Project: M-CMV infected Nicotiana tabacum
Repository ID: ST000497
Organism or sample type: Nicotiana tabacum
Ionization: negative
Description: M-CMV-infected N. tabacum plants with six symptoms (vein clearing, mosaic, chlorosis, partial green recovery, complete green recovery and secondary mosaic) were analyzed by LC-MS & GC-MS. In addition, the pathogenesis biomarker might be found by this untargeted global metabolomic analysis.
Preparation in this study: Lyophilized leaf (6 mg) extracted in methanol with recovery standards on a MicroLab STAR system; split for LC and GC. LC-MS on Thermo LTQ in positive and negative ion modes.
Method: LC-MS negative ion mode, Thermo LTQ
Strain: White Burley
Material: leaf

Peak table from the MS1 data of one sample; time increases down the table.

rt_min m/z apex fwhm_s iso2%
4.44 849.6 7.6e2 3 -
4.44 885.5 7.3e2 5 -
4.44 863.4 7.1e2 3 -
4.44 835.4 2.4e3 3 -
4.44 277.2 1.3e3 2 -
4.44 517.5 1.1e3 6 -
4.44 799.3 1.0e3 2 -
4.44 944.2 9.1e2 3 -
4.44 323.1 8.5e2 4 -
4.45 715.2 2.7e3 2 -
4.45 531.4 2.1e3 2 -
4.45 207.1 1.3e3 4 -
4.45 372.8 1.3e3 6 -
4.45 411.0 8.3e2 18 -
4.45 608.8 8.1e2 4 -
4.45 720.6 8.0e2 6 -
4.45 722.5 7.8e2 7 -
4.45 304.3 7.3e2 3 -
4.45 690.3 7.0e2 4 -
4.46 569.1 2.4e3 2 -
4.46 853.3 2.0e3 5 -
4.46 335.3 1.6e3 3 -
4.46 390.3 9.6e2 6 -
4.46 515.3 9.4e2 3 -
4.46 314.4 7.0e2 5 -
4.47 305.2 4.9e3 2 -
4.47 532.5 4.1e3 2 11
4.47 687.5 1.6e3 2 -
4.47 395.0 1.4e3 4 -
4.47 388.9 1.4e3 5 -
4.47 457.2 1.3e3 7 -
4.47 660.3 1.2e3 2 -
4.47 415.3 1.1e3 7 -
4.47 663.5 1.0e3 7 -
4.47 662.4 9.2e2 8 -
4.47 845.4 8.8e2 6 -
4.47 682.6 8.6e2 2 -
4.47 393.2 8.3e2 15 -
4.47 238.2 8.1e2 6 -
4.47 202.1 7.8e2 4 -
